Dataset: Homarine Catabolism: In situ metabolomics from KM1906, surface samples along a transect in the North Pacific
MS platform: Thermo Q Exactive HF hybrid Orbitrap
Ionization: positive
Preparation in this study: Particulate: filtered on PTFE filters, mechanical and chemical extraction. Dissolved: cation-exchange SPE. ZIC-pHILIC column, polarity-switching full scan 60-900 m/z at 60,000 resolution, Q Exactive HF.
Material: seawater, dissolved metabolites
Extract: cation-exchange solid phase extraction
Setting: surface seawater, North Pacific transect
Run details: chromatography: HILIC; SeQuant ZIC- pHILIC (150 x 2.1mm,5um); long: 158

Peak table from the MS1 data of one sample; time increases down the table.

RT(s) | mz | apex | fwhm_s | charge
237 | 275.278 | 2.3e4 | 10 | -
237 | 202.217 | 1.8e4 | 32 | -
237 | 182.081 | 1.5e4 | 26 | -
237 | 120.081 | 1.5e4 | 10 | -
238 | 140.046 | 7.1e4 | 21 | -
238 | 182.118 | 2.1e4 | 42 | -
238 | 126.066 | 2.0e4 | 29 | -
238 | 133.064 | 1.9e4 | 39 | -
238 | 400.992 | 1.8e4 | 30 | -
238 | 199.054 | 1.7e4 | 105 | -
238 | 153.102 | 1.6e4 | 10 | -
239 | 250.051 | 3.0e4 | 30 | -
239 | 401.888 | 2.3e4 | 118 | -
239 | 230.175 | 1.6e4 | 10 | -
240 | 84.058 | 3.2e4 | 41 | -
240 | 359.054 | 1.9e4 | 22 | -
240 | 227.201 | 1.8e4 | 45 | -
240 | 144.081 | 1.7e4 | 7 | -
241 | 141.066 | 2.8e4 | 27 | -
241 | 148.035 | 1.7e4 | 72 | -
241 | 262.238 | 1.5e4 | 33 | -
242 | 158.081 | 1.9e4 | 80 | -
242 | 196.097 | 1.7e4 | 13 | -
242 | 382.130 | 1.6e4 | 24 | -
243 | 113.035 | 2.9e4 | 23 | -
243 | 157.069 | 2.2e4 | 33 | -
243 | 191.128 | 1.6e4 | 59 | -
244 | 150.128 | 1.5e4 | 7 | -
246 | 125.043 | 6.2e4 | 34 | -
246 | 167.082 | 1.6e4 | 19 | -
247 | 216.095 | 2.5e4 | 17 | -
247 | 186.149 | 2.0e4 | 67 | -
247 | 497.970 | 1.9e4 | 37 | -
247 | 91.051 | 1.7e4 | 33 | -
248 | 170.154 | 1.6e4 | 13 | -
248 | 456.883 | 1.5e4 | 10 | -
249 | 338.057 | 2.0e4 | 32 | -
250 | 422.870 | 1.7e4 | 52 | -
251 | 181.122 | 1.8e4 | 55 | -
251 | 192.123 | 1.7e4 | 20 | -
251 | 162.985 | 1.6e4 | 27 | -
251 | 340.349 | 1.8e4 | 30 | -
251 | 337.330 | 1.6e4 | 15 | -
252 | 166.975 | 2.0e4 | 79 | -
252 | 371.327 | 1.9e4 | 55 | -
253 | 112.051 | 3.7e4 | 29 | -
253 | 265.177 | 2.4e4 | 92 | -
253 | 357.099 | 2.0e4 | 103 | -
253 | 319.055 | 1.8e4 | 106 | -
253 | 185.184 | 1.7e4 | 8 | -
253 | 218.937 | 1.6e4 | 12 | -
253 | 153.077 | 1.6e4 | 26 | -
254 | 115.087 | 2.8e4 | 38 | -
254 | 169.122 | 2.1e4 | 106 | -
254 | 278.212 | 1.7e4 | 6 | -
254 | 432.239 | 1.6e4 | 9 | -
257 | 227.620 | 1.8e4 | 6 | -
259 | 399.395 | 1.8e4 | 16 | -
259 | 187.127 | 1.8e4 | 109 | -
259 | 140.082 | 1.7e4 | 59 | -
259 | 456.884 | 1.6e4 | 29 | -
259 | 225.123 | 1.6e4 | 26 | -
260 | 168.158 | 2.3e4 | 109 | -
260 | 246.243 | 2.1e4 | 103 | -
260 | 212.165 | 1.5e4 | 9 | -
261 | 122.060 | 2.2e4 | 38 | -
261 | 80.949 | 1.6e4 | 10 | -
262 | 86.084 | 1.9e4 | 67 | -
262 | 189.149 | 1.7e4 | 36 | -
262 | 391.961 | 1.6e4 | 34 | -
262 | 188.027 | 1.5e4 | 30 | -
263 | 181.014 | 1.7e4 | 8 | -
264 | 425.267 | 1.8e4 | 47 | -
264 | 226.211 | 1.6e4 | 75 | -
266 | 399.395 | 1.7e4 | 8 | -
267 | 552.872 | 1.8e4 | 98 | -
267 | 198.149 | 1.6e4 | 78 | -
269 | 178.986 | 1.9e4 | 69 | -
269 | 482.406 | 1.7e4 | 11 | -
271 | 383.153 | 3.7e4 | 29 | -
271 | 278.903 | 2.4e4 | 39 | -
271 | 183.102 | 1.7e4 | 8 | -
272 | 96.056 | 5.9e4 | 14 | -
272 | 120.056 | 4.8e4 | 11 | -
272 | 110.072 | 4.2e4 | 19 | -
272 | 69.045 | 3.8e4 | 22 | -
272 | 107.061 | 3.7e4 | 16 | -
272 | 226.053 | 3.5e4 | 10 | -
272 | 123.056 | 3.3e4 | 18 | -
272 | 97.051 | 3.2e4 | 12 | -
272 | 216.095 | 2.8e4 | 41 | -
272 | 84.056 | 2.8e4 | 12 | -
272 | 148.112 | 2.5e4 | 21 | -
272 | 219.048 | 2.1e4 | 71 | -
272 | 105.070 | 1.7e4 | 25 | -
272 | 198.113 | 1.7e4 | 8 | -
272 | 264.160 | 1.5e4 | 14 | -
273 | 184.038 | 2.1e4 | 17 | -
273 | 144.081 | 1.8e4 | 23 | -
273 | 150.128 | 1.8e4 | 20 | -
